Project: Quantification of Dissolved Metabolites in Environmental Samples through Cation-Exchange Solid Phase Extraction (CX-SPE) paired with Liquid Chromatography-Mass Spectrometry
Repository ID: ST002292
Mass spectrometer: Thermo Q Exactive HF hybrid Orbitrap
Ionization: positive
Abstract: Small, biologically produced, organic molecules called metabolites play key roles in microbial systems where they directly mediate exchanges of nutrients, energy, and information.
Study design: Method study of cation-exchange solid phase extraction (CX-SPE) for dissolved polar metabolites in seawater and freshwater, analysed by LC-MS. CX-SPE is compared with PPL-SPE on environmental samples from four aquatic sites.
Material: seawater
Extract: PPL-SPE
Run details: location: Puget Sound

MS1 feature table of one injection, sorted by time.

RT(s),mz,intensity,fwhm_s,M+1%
426,386.181,1.7e4,12,-
427,164.093,1.2e5,6,-
427,167.093,1.2e5,5,-
427,115.087,1.2e5,7,-
427,175.098,1.1e5,4,-
427,145.097,1.1e5,4,-
427,168.113,1.0e5,5,-
427,178.108,1.0e5,6,-
427,181.108,9.5e4,5,-
427,117.066,9.0e4,4,-
427,89.071,8.9e4,4,-
427,138.066,8.8e4,4,-
427,150.102,8.6e4,4,-
427,139.098,8.3e4,4,-
427,131.082,8.2e4,4,-
427,129.102,7.9e4,4,-
427,100.051,7.8e4,4,-
427,142.097,7.6e4,4,-
427,176.092,7.0e4,4,-
427,216.124,5.8e4,7,-
427,207.124,5.6e4,5,-
427,245.114,4.9e4,8,-
427,244.118,3.6e4,41,-
427,155.081,3.5e4,50,-
427,85.040,3.1e4,11,-
427,180.113,2.9e4,7,-
427,127.061,2.8e4,13,-
427,127.050,2.7e4,19,-
427,115.050,2.6e4,11,-
427,140.986,2.3e4,41,-
427,217.107,2.3e4,9,-
427,121.076,2.0e4,17,-
427,158.096,2.0e4,16,-
427,173.092,2.0e4,7,-
427,200.103,1.9e4,10,-
427,139.018,1.9e4,15,-
428,372.186,3.5e4,12,-
428,225.123,2.9e4,98,-
428,169.097,2.5e4,145,-
428,453.189,2.1e4,31,-
428,208.097,2.1e4,52,-
428,108.081,2.0e4,16,-
428,132.056,1.6e4,9,-
429,126.077,3.9e4,9,-
431,261.121,2.9e4,37,-
431,264.123,2.4e4,24,-
431,161.096,1.9e4,12,-
431,416.214,1.9e4,10,-
431,335.159,1.6e4,19,-
431,239.102,1.5e4,9,-
432,148.112,2.9e4,226,-
432,96.058,2.5e4,31,-
432,269.113,1.7e4,7,-
432,292.154,1.7e4,9,-
432,101.079,1.6e4,10,-
432,410.374,1.6e4,9,-
433,76.076,3.7e4,19,-
433,67.030,1.9e4,24,-
433,211.866,1.5e4,6,-
434,105.070,3.1e4,44,-
434,145.985,2.1e4,9,-
434,540.534,1.8e4,10,-
434,242.139,1.5e4,5,-
435,197.092,2.8e4,37,-
435,130.061,2.0e4,9,-
435,288.144,1.8e4,12,-
435,399.972,1.8e4,11,-
435,371.229,2.5e4,46,-
435,372.961,2.3e4,27,-
437,381.110,2.2e4,6,-
437,282.133,4.0e4,18,-
437,185.128,2.1e4,19,-
437,267.134,2.0e4,9,-
437,209.128,1.7e4,9,-
438,429.278,2.6e4,24,-
438,211.107,2.1e4,11,-
438,170.129,1.7e4,7,-
438,180.109,1.6e4,8,-
438,240.142,1.6e4,14,-
439,105.045,1.2e5,5,-
439,249.123,6.4e4,62,-
439,521.216,2.6e4,40,-
439,318.155,2.0e4,12,-
439,196.108,1.9e4,11,-
439,384.165,1.8e4,7,-
439,170.027,1.6e4,13,-
440,328.160,7.5e4,21,-
440,475.297,2.1e4,25,-
440,219.047,1.7e4,8,-
440,477.226,1.7e4,10,-
440,564.258,1.6e4,6,-
441,212.164,2.5e4,9,-
441,135.044,2.2e4,38,-
442,117.049,3.6e4,10,-
442,239.102,2.1e4,12,-
442,179.064,1.7e4,9,-
442,211.866,1.6e4,6,-
443,339.621,1.1e5,71,-
443,411.260,2.6e4,19,-
443,136.076,2.3e4,9,-
443,140.986,2.1e4,16,-
443,121.076,1.7e4,9,-
444,212.033,1.0e5,84,-
444,424.185,8.1e4,321,-
444,280.154,3.0e4,51,-
444,224.092,2.7e4,226,-
444,354.051,2.5e4,152,-
444,216.066,2.5e4,16,-
444,196.097,2.5e4,7,-
444,119.090,2.3e4,26,-
444,406.056,2.2e4,7,-
444,209.128,1.9e4,6,-
444,144.927,1.9e4,17,-
444,153.066,1.7e4,5,-
445,294.032,3.7e4,51,-
445,195.113,3.0e4,31,-
445,220.133,2.6e4,24,-
445,208.170,2.3e4,15,-
445,428.191,1.9e4,10,-
445,90.055,1.9e4,9,-
446,656.253,8.6e4,73,-
446,406.203,2.8e4,75,-
446,414.175,2.7e4,18,-
446,121.029,2.5e4,55,-
446,163.087,1.8e4,8,-
446,98.097,1.8e4,7,-
446,140.107,1.8e4,7,-
447,445.666,4.7e4,11,-
447,182.117,2.3e4,9,-
447,294.133,2.1e4,8,-
447,250.107,2.1e4,4,-
448,410.182,5.2e4,48,-
448,613.245,3.9e4,46,-
448,382.200,3.1e4,109,-
448,410.374,2.8e4,7,-
448,369.101,2.4e4,9,-
448,201.069,2.3e4,11,-
448,178.986,2.2e4,11,-
449,247.079,4.9e4,13,-
449,172.152,3.3e4,402,-
449,275.103,2.7e4,49,-
449,224.128,2.2e4,6,-
449,235.075,2.2e4,10,-
449,132.056,1.9e4,17,-
449,96.056,1.2e5,4,-
449,137.071,1.2e5,8,-
449,107.061,1.2e5,4,-
449,141.066,1.2e5,8,-
449,243.135,1.1e5,8,-
449,88.051,1.1e5,4,-
449,257.150,1.0e5,190,-
449,239.149,1.0e5,6,-
449,169.097,1.0e5,3,-
449,244.119,9.9e4,7,-
449,123.055,9.8e4,7,-
449,215.103,9.7e4,4,-
449,72.045,9.7e4,4,-
449,130.061,9.6e4,5,-
449,120.056,9.2e4,3,-
449,94.045,8.3e4,5,-
449,262.142,8.1e4,8,-
449,137.107,8.1e4,4,-
449,245.150,5.9e4,4,-
449,68.050,5.0e4,10,-
450,292.035,9.1e4,174,-
450,80.948,5.2e4,176,-
450,252.048,5.2e4,47,-
450,425.178,4.9e4,50,-
450,251.054,4.6e4,59,-
450,281.149,4.3e4,34,-
450,145.985,2.7e4,30,-
450,93.034,2.6e4,100,-
450,158.118,2.6e4,76,-
450,164.107,2.3e4,23,-
450,292.154,2.0e4,10,-
450,82.945,1.7e4,7,-
451,299.160,3.8e4,137,-
451,512.504,3.0e4,8,-
451,467.147,2.7e4,47,-
451,284.197,2.5e4,24,-
452,181.140,5.8e4,11,-
452,180.885,3.8e4,9,-
452,464.992,3.3e4,58,-
452,107.071,3.2e4,40,-
452,122.060,2.1e4,6,-
453,193.095,1.0e5,96,-
453,90.916,3.4e4,17,-
453,429.278,2.8e4,7,-
453,131.162,2.7e4,36,-
453,62.471,2.2e4,14,-
453,91.042,1.7e4,11,-
454,105.045,1.2e5,20,-
454,100.937,9.9e4,16,-
454,396.394,7.3e4,162,-
454,181.644,7.2e4,17,-
454,256.059,4.2e4,74,-
454,135.011,3.9e4,16,-
454,265.118,2.9e4,4,-
454,245.078,2.8e4,144,-
454,237.087,2.6e4,15,-
